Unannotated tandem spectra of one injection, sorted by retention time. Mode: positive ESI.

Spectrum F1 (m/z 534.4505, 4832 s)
343.287;6% | 416.022;7% | 423.403;7% | 445.354;6% | 447.532;6% | 474.405;28% | 475.322;15% | 476.306;8% | 498.738;12% | 516.456;100% | 517.464;50% | 525.810;7%

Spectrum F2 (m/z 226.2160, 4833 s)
123.130;6% | 141.154;23% | 142.166;3% | 150.104;24% | 166.126;85% | 167.209;100% | 168.183;3% | 169.147;6% | 184.224;3% | 185.049;4% | 208.174;29% | 209.233;21% | 210.085;2%

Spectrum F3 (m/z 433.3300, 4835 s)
85.118;6% | 126.996;14% | 141.068;22% | 149.012;9% | 210.983;9% | 275.071;38% | 289.131;43% | 307.144;15% | 318.992;12% | 320.911;100% | 321.961;10% | 322.970;78% | 415.394;30% | 416.299;19%

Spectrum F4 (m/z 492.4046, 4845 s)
343.274;6% | 403.434;8% | 404.441;15% | 418.976;7% | 429.493;12% | 431.743;7% | 432.382;11% | 433.431;18% | 434.423;17% | 445.837;6% | 447.459;61% | 456.398;9% | 474.535;100% | 475.443;43%

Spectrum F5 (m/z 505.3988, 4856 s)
281.178;6% | 282.105;7% | 283.148;10% | 387.309;6% | 417.314;16% | 445.400;12% | 447.417;17% | 459.388;11% | 463.491;8% | 469.507;7% | 487.473;100% | 488.413;11% | 489.168;6% | 496.944;24%

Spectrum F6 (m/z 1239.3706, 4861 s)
651.843;21% | 830.753;19% | 895.945;19% | 911.614;19% | 1089.702;16% | 1105.721;17% | 1162.532;20% | 1165.960;17% | 1178.756;20% | 1179.441;37% | 1180.387;21% | 1221.284;100% | 1222.313;40% | 1223.932;32%

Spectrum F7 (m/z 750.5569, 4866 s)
361.387;22% | 364.384;100% | 387.352;64% | 390.292;97% | 392.392;30% | 609.768;26% | 626.798;64% | 690.520;23% | 691.576;19% | 692.849;30% | 714.787;17% | 715.698;20% | 732.752;91% | 733.776;43%

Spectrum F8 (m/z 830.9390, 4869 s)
184.073;28% | 830.939;100%

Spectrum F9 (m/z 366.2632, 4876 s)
152.116;7% | 254.212;13% | 265.186;7% | 279.069;6% | 306.197;24% | 307.234;8% | 308.243;8% | 309.144;9% | 322.376;15% | 323.359;7% | 324.320;13% | 330.076;9% | 348.317;100% | 349.384;30%

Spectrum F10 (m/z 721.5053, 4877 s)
184.024;36% | 469.731;11% | 580.834;11% | 595.515;25% | 597.780;12% | 599.210;13% | 658.182;11% | 660.805;12% | 661.656;63% | 663.553;18% | 685.626;21% | 703.003;27% | 703.733;100% | 704.720;52%

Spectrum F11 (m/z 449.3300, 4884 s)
141.143;41% | 142.151;23% | 289.189;30% | 290.181;38% | 291.292;49% | 307.191;8% | 308.286;12% | 309.276;20% | 361.375;10% | 389.397;18% | 391.415;18% | 431.404;100% | 432.389;20% | 433.202;11%

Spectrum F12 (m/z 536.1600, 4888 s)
149.044;43% | 167.055;12% | 221.084;9% | 223.063;10% | 239.094;5% | 281.050;60% | 299.061;100% | 341.017;9% | 344.975;13% | 359.027;15% | 415.035;55% | 417.856;8% | 476.869;17% | 503.105;8%

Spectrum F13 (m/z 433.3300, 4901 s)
98.984;100% | 149.023;2% | 208.952;24% | 210.949;31% | 212.946;4% | 320.919;7% | 322.916;5%

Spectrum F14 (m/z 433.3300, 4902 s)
99.134;6% | 127.106;20% | 149.083;9% | 211.104;8% | 275.190;34% | 289.227;29% | 293.279;8% | 307.301;9% | 318.785;7% | 320.976;100% | 322.963;80% | 373.269;6% | 415.438;44% | 416.290;30%

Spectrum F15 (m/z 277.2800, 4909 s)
132.082;39% | 146.082;100% | 146.914;2% | 217.124;4% | 221.168;3% | 235.152;2% | 259.245;12% | 260.098;3%

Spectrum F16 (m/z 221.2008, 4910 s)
160.926;2% | 161.929;1% | 165.054;1% | 179.106;1% | 221.200;100%

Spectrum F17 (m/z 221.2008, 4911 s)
109.136;8% | 125.070;8% | 133.115;12% | 135.108;8% | 137.120;9% | 147.137;15% | 161.070;21% | 163.045;25% | 164.179;7% | 165.123;22% | 178.156;15% | 179.120;13% | 193.171;10% | 203.119;100%

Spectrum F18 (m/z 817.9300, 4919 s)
184.081;100% | 757.766;39% | 758.733;23% | 799.837;91% | 800.825;82%

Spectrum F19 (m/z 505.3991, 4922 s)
283.133;14% | 417.320;8% | 418.898;5% | 445.275;14% | 446.349;5% | 447.379;11% | 463.068;5% | 469.287;6% | 470.365;7% | 477.422;8% | 487.462;100% | 488.385;18% | 489.181;6% | 496.984;22%

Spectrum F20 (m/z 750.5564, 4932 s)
184.090;14% | 361.448;13% | 364.390;55% | 387.368;32% | 390.363;52% | 392.291;15% | 579.556;12% | 609.724;16% | 626.816;31% | 690.257;17% | 692.555;17% | 714.719;16% | 732.683;100% | 733.887;20%

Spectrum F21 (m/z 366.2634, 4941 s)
227.186;7% | 239.206;7% | 240.198;8% | 253.170;9% | 254.151;7% | 264.250;7% | 306.341;15% | 307.106;10% | 309.131;7% | 321.970;10% | 323.132;10% | 330.223;10% | 348.266;100% | 349.283;57%

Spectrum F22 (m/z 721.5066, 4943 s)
184.095;35% | 309.382;17% | 507.407;13% | 576.533;13% | 595.524;42% | 617.518;15% | 633.508;22% | 637.315;18% | 661.641;48% | 663.593;39% | 702.904;29% | 703.784;100% | 704.778;53% | 705.722;17%

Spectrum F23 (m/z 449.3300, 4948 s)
141.022;41% | 289.146;22% | 290.199;50% | 291.203;62% | 308.246;10% | 309.285;25% | 389.361;30% | 390.260;12% | 391.279;22% | 403.296;7% | 413.474;8% | 431.388;100% | 432.281;26% | 433.136;18%

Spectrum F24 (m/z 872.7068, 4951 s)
183.988;100% | 575.451;8% | 685.030;9% | 687.696;32% | 743.016;7% | 784.216;6% | 785.808;8% | 787.843;11% | 810.900;7% | 812.769;23% | 813.694;21% | 837.000;8% | 854.898;84% | 855.871;38%

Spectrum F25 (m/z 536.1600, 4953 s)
149.044;43% | 167.055;13% | 221.084;9% | 223.063;10% | 239.094;7% | 281.050;61% | 299.061;100% | 341.017;8% | 344.975;14% | 359.028;16% | 415.035;56% | 417.856;8% | 476.869;18% | 503.105;10%

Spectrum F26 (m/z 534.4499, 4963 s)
385.316;10% | 447.501;8% | 449.151;14% | 459.312;10% | 460.380;9% | 471.328;8% | 474.482;29% | 475.457;14% | 476.420;16% | 498.430;20% | 499.436;8% | 516.499;100% | 517.528;78% | 525.932;12%

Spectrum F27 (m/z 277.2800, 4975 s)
132.134;44% | 146.138;100% | 203.083;3% | 217.218;3% | 235.282;3% | 259.217;15% | 260.301;6%

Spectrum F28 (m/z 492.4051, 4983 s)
343.249;10% | 404.833;9% | 407.184;8% | 432.253;28% | 433.362;16% | 434.458;12% | 435.385;12% | 447.452;57% | 448.452;11% | 456.507;8% | 457.350;12% | 474.486;100% | 475.398;51% | 483.297;12%

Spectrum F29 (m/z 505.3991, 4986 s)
283.031;12% | 373.203;11% | 417.210;15% | 429.329;8% | 431.293;9% | 445.327;20% | 447.316;14% | 460.676;7% | 461.382;11% | 469.653;12% | 487.435;100% | 488.514;18% | 496.874;29% | 497.504;10%

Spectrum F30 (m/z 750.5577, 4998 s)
364.274;65% | 365.358;22% | 387.046;38% | 390.399;47% | 392.248;37% | 609.645;31% | 626.687;52% | 665.467;19% | 690.671;25% | 692.666;24% | 715.832;15% | 732.138;25% | 732.843;100% | 733.767;31%

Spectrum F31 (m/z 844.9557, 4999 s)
184.073;14% | 284.331;1% | 340.392;1% | 844.954;100%

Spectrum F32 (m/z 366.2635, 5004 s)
170.173;10% | 249.035;8% | 278.193;8% | 292.197;10% | 306.350;30% | 307.275;10% | 308.292;15% | 320.302;8% | 324.380;9% | 325.064;7% | 330.263;9% | 331.262;8% | 348.322;100% | 349.225;64%

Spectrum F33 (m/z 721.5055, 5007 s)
184.078;48% | 533.550;19% | 580.625;14% | 595.440;26% | 597.556;17% | 636.389;25% | 661.416;74% | 662.707;31% | 663.525;26% | 685.745;26% | 686.687;16% | 702.990;31% | 703.712;100% | 704.701;64%

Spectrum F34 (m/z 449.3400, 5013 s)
85.087;15% | 141.082;36% | 142.132;45% | 289.203;22% | 290.219;100% | 291.231;69% | 308.244;19% | 309.320;25% | 361.412;13% | 389.386;32% | 391.409;15% | 413.379;16% | 432.324;11% | 433.223;28%

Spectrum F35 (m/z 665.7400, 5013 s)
338.377;3% | 352.393;57% | 353.396;23% | 356.387;6% | 357.391;2% | 646.720;15% | 647.724;16% | 665.735;100%

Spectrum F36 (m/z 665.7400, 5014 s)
353.397;11% | 552.481;7% | 553.449;10% | 608.545;24% | 609.481;100% | 610.295;5% | 630.772;7% | 646.923;55% | 647.891;60% | 648.820;31%

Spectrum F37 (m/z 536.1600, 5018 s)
149.044;42% | 167.055;12% | 221.084;10% | 223.063;10% | 239.094;6% | 281.050;59% | 299.061;100% | 341.017;8% | 344.975;12% | 359.028;15% | 415.036;54% | 417.856;7% | 476.869;17% | 503.105;9%

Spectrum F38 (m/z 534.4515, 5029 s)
371.297;7% | 435.408;6% | 447.652;10% | 460.466;6% | 474.347;25% | 475.255;11% | 476.199;12% | 490.479;8% | 492.883;7% | 498.448;9% | 503.938;6% | 516.587;100% | 517.404;55% | 518.422;14%

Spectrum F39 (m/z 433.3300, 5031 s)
127.106;26% | 141.030;23% | 210.998;15% | 275.124;39% | 289.068;53% | 293.264;14% | 307.249;20% | 318.935;21% | 320.917;100% | 321.893;11% | 322.986;81% | 373.163;10% | 415.424;31% | 416.268;34%

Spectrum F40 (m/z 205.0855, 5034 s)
121.084;30% | 123.079;18% | 131.061;8% | 143.127;14% | 145.068;7% | 147.074;23% | 148.973;100% | 159.149;12% | 161.202;28% | 163.106;21% | 164.069;17% | 177.184;9% | 187.165;38% | 188.042;42%

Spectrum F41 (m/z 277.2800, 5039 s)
132.117;35% | 132.833;3% | 146.186;100% | 203.159;3% | 219.151;2% | 221.182;4% | 235.256;2% | 249.292;2% | 259.222;13% | 260.189;3%

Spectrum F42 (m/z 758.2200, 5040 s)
149.044;11% | 167.055;3% | 184.073;100% | 221.083;8% | 225.042;6% | 239.094;5% | 281.050;14% | 299.061;25% | 341.017;8% | 355.069;13% | 359.028;16% | 415.036;15% | 429.088;8% | 503.106;3%

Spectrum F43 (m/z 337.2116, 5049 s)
137.132;6% | 235.147;7% | 238.168;5% | 243.122;5% | 249.191;7% | 259.203;7% | 263.194;7% | 277.210;24% | 279.148;7% | 290.897;8% | 295.334;11% | 301.232;6% | 319.294;100% | 320.354;16%

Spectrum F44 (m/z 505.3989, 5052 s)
281.146;9% | 283.170;8% | 403.441;6% | 417.272;13% | 428.356;9% | 429.275;9% | 445.312;25% | 446.184;6% | 447.478;13% | 461.480;8% | 469.559;8% | 487.455;100% | 488.390;16% | 496.967;34%

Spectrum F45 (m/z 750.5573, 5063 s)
364.418;69% | 386.663;10% | 387.401;38% | 390.364;44% | 579.442;10% | 626.722;31% | 652.761;16% | 660.711;12% | 663.585;14% | 690.754;25% | 692.054;20% | 715.920;17% | 732.634;100% | 733.673;27%

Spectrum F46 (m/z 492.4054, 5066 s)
343.345;26% | 392.948;13% | 404.180;13% | 419.398;13% | 432.364;20% | 433.397;15% | 447.386;76% | 448.432;17% | 456.527;12% | 457.325;15% | 474.467;100% | 475.439;51% | 483.356;20% | 484.178;13%

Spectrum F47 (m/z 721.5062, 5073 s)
184.101;22% | 580.671;20% | 595.410;30% | 597.651;32% | 619.998;15% | 636.127;16% | 660.636;24% | 661.626;27% | 662.513;13% | 663.739;18% | 685.681;14% | 702.855;26% | 703.775;100% | 704.669;30%

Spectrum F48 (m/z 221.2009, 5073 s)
160.926;2% | 161.929;1% | 221.200;100%

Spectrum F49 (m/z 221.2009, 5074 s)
95.057;6% | 107.131;9% | 137.049;5% | 150.114;6% | 161.043;22% | 162.134;10% | 163.146;20% | 163.873;12% | 175.122;10% | 179.139;28% | 184.979;4% | 193.134;14% | 203.094;100% | 204.198;4%

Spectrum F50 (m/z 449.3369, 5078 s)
95.086;54% | 109.101;62% | 117.015;38% | 149.024;100% | 150.026;83% | 151.028;40% | 151.147;37% | 182.961;33%

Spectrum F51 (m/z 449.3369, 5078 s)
141.084;46% | 142.101;19% | 289.250;23% | 290.186;50% | 291.236;52% | 307.231;10% | 308.273;13% | 309.225;19% | 389.198;24% | 391.418;13% | 407.349;11% | 431.398;100% | 432.347;14% | 433.225;12%

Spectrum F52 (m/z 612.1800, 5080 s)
149.045;15% | 221.084;23% | 223.080;9% | 239.094;14% | 281.051;7% | 285.009;14% | 287.006;9% | 299.062;14% | 301.058;10% | 355.069;60% | 356.070;36% | 357.067;100% | 402.982;8% | 417.034;12%

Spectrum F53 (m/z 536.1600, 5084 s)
149.044;52% | 167.055;15% | 221.084;10% | 223.063;10% | 239.094;6% | 281.050;64% | 299.061;100% | 326.964;4% | 341.017;8% | 344.975;22% | 359.027;17% | 415.035;47% | 417.856;11% | 476.869;12%

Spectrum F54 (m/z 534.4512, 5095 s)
385.264;11% | 444.338;9% | 447.467;13% | 448.703;9% | 449.338;20% | 472.494;11% | 474.321;30% | 475.010;17% | 476.116;32% | 489.514;12% | 499.311;10% | 516.479;96% | 517.448;100% | 518.353;11%

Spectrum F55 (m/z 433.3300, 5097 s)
127.095;18% | 141.078;22% | 208.944;8% | 275.228;33% | 289.284;30% | 293.251;9% | 307.193;10% | 319.002;15% | 320.902;100% | 321.966;10% | 322.941;72% | 375.357;6% | 415.340;31% | 416.346;22%

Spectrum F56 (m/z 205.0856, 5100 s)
102.030;11% | 108.031;4% | 109.091;5% | 111.142;9% | 113.126;6% | 135.141;9% | 147.066;7% | 149.048;87% | 164.043;34% | 165.015;7% | 170.079;9% | 173.196;10% | 187.231;100% | 188.160;23%

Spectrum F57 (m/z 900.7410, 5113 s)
184.136;100% | 601.610;21% | 603.623;12% | 636.518;17% | 840.277;16% | 841.118;25% | 841.764;22% | 842.733;16% | 865.145;7% | 865.958;8% | 882.065;11% | 882.952;99% | 883.902;53% | 891.605;10%

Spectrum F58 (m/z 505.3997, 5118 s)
281.210;7% | 283.155;16% | 417.353;9% | 419.743;9% | 431.158;9% | 445.381;22% | 447.319;13% | 459.398;9% | 462.482;11% | 469.362;11% | 487.538;100% | 488.329;18% | 496.750;26% | 497.491;11%

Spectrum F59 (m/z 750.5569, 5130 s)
184.121;14% | 364.385;49% | 387.324;33% | 390.394;38% | 609.582;18% | 626.721;66% | 665.224;19% | 690.417;25% | 692.586;14% | 706.926;14% | 707.692;16% | 714.526;15% | 732.586;100% | 733.547;41%

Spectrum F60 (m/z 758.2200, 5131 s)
149.044;11% | 167.055;3% | 184.073;100% | 221.084;8% | 225.042;6% | 239.094;5% | 281.050;15% | 299.061;25% | 341.017;8% | 355.069;12% | 359.027;15% | 415.035;16% | 429.087;9% | 503.106;4%

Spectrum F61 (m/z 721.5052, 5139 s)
184.104;48% | 487.181;19% | 595.504;25% | 633.645;23% | 636.318;19% | 660.715;15% | 661.653;45% | 663.697;35% | 677.734;30% | 686.707;16% | 702.960;67% | 703.823;100% | 704.797;37% | 705.663;21%

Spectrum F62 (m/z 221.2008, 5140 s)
160.926;1% | 165.054;1% | 179.106;1% | 221.201;100%

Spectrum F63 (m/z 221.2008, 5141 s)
109.123;8% | 118.127;9% | 137.034;8% | 161.133;44% | 161.970;8% | 163.131;19% | 165.177;32% | 165.922;11% | 175.069;5% | 177.176;15% | 179.075;7% | 193.167;19% | 203.171;100% | 204.134;10%

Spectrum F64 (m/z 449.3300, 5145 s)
85.115;12% | 99.053;8% | 141.158;35% | 142.164;31% | 289.104;33% | 290.192;69% | 291.147;65% | 308.277;12% | 309.264;26% | 389.338;26% | 391.376;12% | 431.399;100% | 432.415;23% | 433.157;16%

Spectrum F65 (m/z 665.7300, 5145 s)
338.376;1% | 352.393;17% | 353.396;9% | 356.387;2% | 357.392;1% | 646.720;5% | 647.724;7% | 665.734;100%

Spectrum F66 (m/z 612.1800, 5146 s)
149.044;10% | 221.083;21% | 223.080;7% | 239.094;14% | 281.050;7% | 285.009;9% | 287.006;8% | 299.061;13% | 301.058;11% | 355.069;57% | 356.069;34% | 357.066;100% | 402.982;7% | 417.033;12%

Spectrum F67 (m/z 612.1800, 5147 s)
221.149;3% | 281.059;6% | 283.087;5% | 355.115;60% | 356.090;37% | 357.062;100% | 371.219;4% | 372.153;4% | 373.205;7% | 527.237;5% | 579.110;11% | 593.947;5% | 594.621;7% | 595.447;9%

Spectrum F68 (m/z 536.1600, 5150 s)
149.044;42% | 167.055;13% | 221.084;10% | 223.063;11% | 239.094;6% | 281.051;60% | 299.061;100% | 341.017;8% | 344.976;13% | 359.028;17% | 415.036;53% | 417.856;8% | 476.869;16% | 503.106;9%

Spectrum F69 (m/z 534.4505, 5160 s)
365.297;8% | 384.220;9% | 385.300;8% | 449.275;9% | 471.484;7% | 474.527;40% | 475.855;15% | 476.527;16% | 492.688;8% | 498.503;15% | 499.474;8% | 516.468;100% | 517.487;75% | 525.606;8%

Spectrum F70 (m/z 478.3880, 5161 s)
391.377;9% | 393.154;12% | 404.301;10% | 405.104;10% | 418.503;34% | 419.411;21% | 420.105;23% | 421.082;9% | 432.437;8% | 434.399;14% | 443.464;15% | 460.364;100% | 461.408;85% | 462.424;10%

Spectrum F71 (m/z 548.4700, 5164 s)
298.915;9% | 361.761;11% | 419.415;12% | 463.188;14% | 471.419;12% | 473.537;10% | 475.376;90% | 488.487;19% | 489.379;19% | 490.282;22% | 503.487;9% | 530.501;90% | 531.534;100% | 539.865;14%

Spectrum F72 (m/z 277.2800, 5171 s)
132.049;31% | 146.097;100% | 203.008;5% | 235.243;5% | 259.173;12%

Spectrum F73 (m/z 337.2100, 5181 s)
109.130;5% | 123.106;7% | 209.141;8% | 239.145;7% | 249.224;7% | 250.155;6% | 263.200;8% | 277.274;19% | 279.220;17% | 291.281;8% | 295.200;11% | 309.335;8% | 319.292;100% | 320.145;18%

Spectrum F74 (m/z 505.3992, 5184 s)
283.108;11% | 403.393;6% | 421.133;10% | 427.499;7% | 428.458;10% | 445.194;18% | 446.335;5% | 447.316;25% | 461.415;9% | 469.452;9% | 487.408;100% | 488.426;20% | 496.218;9% | 497.179;24%

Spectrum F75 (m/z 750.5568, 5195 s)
364.346;53% | 386.776;19% | 387.445;25% | 390.361;39% | 392.293;17% | 626.765;34% | 665.619;13% | 676.521;11% | 690.780;17% | 706.768;12% | 714.670;22% | 715.758;12% | 732.692;100% | 733.659;35%

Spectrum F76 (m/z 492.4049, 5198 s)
365.091;8% | 404.328;9% | 432.392;18% | 433.316;19% | 434.250;10% | 435.317;14% | 446.504;11% | 447.373;68% | 450.239;11% | 457.415;12% | 474.441;100% | 475.349;47% | 476.242;13% | 484.423;14%

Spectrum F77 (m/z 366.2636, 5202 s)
109.130;8% | 225.179;6% | 238.293;6% | 279.172;14% | 288.194;6% | 289.232;7% | 304.247;8% | 306.335;20% | 307.314;7% | 308.170;11% | 309.296;7% | 331.377;16% | 348.325;100% | 349.358;53%

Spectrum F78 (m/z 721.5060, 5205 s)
184.081;43% | 523.574;14% | 595.490;22% | 597.667;17% | 601.606;13% | 636.438;16% | 661.304;37% | 663.651;15% | 685.662;22% | 689.752;18% | 702.790;45% | 703.802;100% | 704.697;71% | 705.686;24%

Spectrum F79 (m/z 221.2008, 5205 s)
160.926;1% | 161.930;1% | 165.054;1% | 221.200;100%

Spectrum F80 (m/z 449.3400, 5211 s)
85.079;14% | 141.126;56% | 142.072;27% | 143.155;11% | 289.115;23% | 290.248;52% | 291.213;55% | 308.299;13% | 309.285;29% | 389.292;24% | 391.218;16% | 431.389;100% | 432.451;29% | 433.271;13%

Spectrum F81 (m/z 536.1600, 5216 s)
149.044;43% | 167.055;12% | 221.083;9% | 223.063;10% | 239.094;6% | 281.051;58% | 299.061;100% | 341.017;9% | 344.975;14% | 359.028;16% | 415.036;56% | 417.856;9% | 476.869;18% | 503.106;8%

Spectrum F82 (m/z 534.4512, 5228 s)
296.356;17% | 385.264;16% | 446.536;11% | 447.484;9% | 449.310;19% | 450.314;10% | 474.275;34% | 476.333;12% | 498.661;11% | 499.553;12% | 516.526;100% | 517.397;73% | 525.425;12% | 526.135;11%

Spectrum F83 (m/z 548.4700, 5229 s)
90.113;47% | 92.003;53% | 106.893;70% | 120.996;95% | 133.085;100% | 140.992;48% | 177.110;76% | 272.782;62% | 275.770;57% | 282.128;65% | 306.149;49% | 433.080;48% | 505.033;54% | 548.466;82%

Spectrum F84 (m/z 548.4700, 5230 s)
306.257;9% | 418.352;9% | 461.146;9% | 471.506;7% | 474.871;9% | 475.552;43% | 487.911;8% | 488.548;7% | 489.471;16% | 490.492;20% | 491.344;8% | 530.580;100% | 531.521;57% | 532.315;15%

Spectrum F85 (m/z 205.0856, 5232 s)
95.120;13% | 109.120;8% | 118.012;3% | 123.121;21% | 125.099;12% | 130.103;2% | 133.140;3% | 135.124;7% | 145.011;4% | 146.922;5% | 149.062;100% | 163.173;17% | 164.031;26% | 187.237;33%

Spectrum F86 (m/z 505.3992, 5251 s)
211.105;4% | 281.223;11% | 283.168;9% | 373.215;6% | 417.222;16% | 421.079;5% | 428.384;4% | 431.306;5% | 445.377;19% | 447.265;10% | 487.440;100% | 488.482;19% | 489.296;7% | 497.059;20%

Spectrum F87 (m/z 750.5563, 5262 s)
364.276;61% | 387.226;53% | 390.343;54% | 392.282;25% | 600.562;12% | 609.617;12% | 626.689;47% | 665.434;24% | 672.579;14% | 690.675;33% | 715.729;17% | 732.203;38% | 732.806;100% | 733.783;11%

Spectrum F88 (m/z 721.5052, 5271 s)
184.036;37% | 449.401;14% | 595.471;43% | 597.551;20% | 636.420;23% | 647.660;21% | 661.598;90% | 662.702;24% | 663.704;17% | 685.860;26% | 702.678;37% | 703.761;100% | 704.740;42% | 705.768;17%

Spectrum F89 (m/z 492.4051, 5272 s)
343.346;12% | 391.292;8% | 405.415;14% | 432.405;39% | 433.329;11% | 434.385;13% | 435.504;7% | 447.528;81% | 448.489;10% | 450.507;14% | 456.529;15% | 474.576;100% | 475.367;73% | 484.069;17%

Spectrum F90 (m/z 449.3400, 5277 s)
141.175;41% | 142.134;28% | 289.231;31% | 290.262;58% | 291.175;69% | 308.201;19% | 309.233;30% | 389.371;34% | 391.319;16% | 393.300;11% | 413.378;24% | 431.369;100% | 432.427;28% | 433.145;30%

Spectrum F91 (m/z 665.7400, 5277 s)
338.376;1% | 352.393;16% | 353.396;8% | 356.388;2% | 357.392;1% | 646.720;6% | 647.724;7% | 665.735;100%

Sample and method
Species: Homo sapiens
Mass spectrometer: LTQ Orbitrap Velos
Treatment: icMERS-CoV infection
Method: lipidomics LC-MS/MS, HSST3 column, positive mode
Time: 24 h
Material: primary lung fibroblasts
Title: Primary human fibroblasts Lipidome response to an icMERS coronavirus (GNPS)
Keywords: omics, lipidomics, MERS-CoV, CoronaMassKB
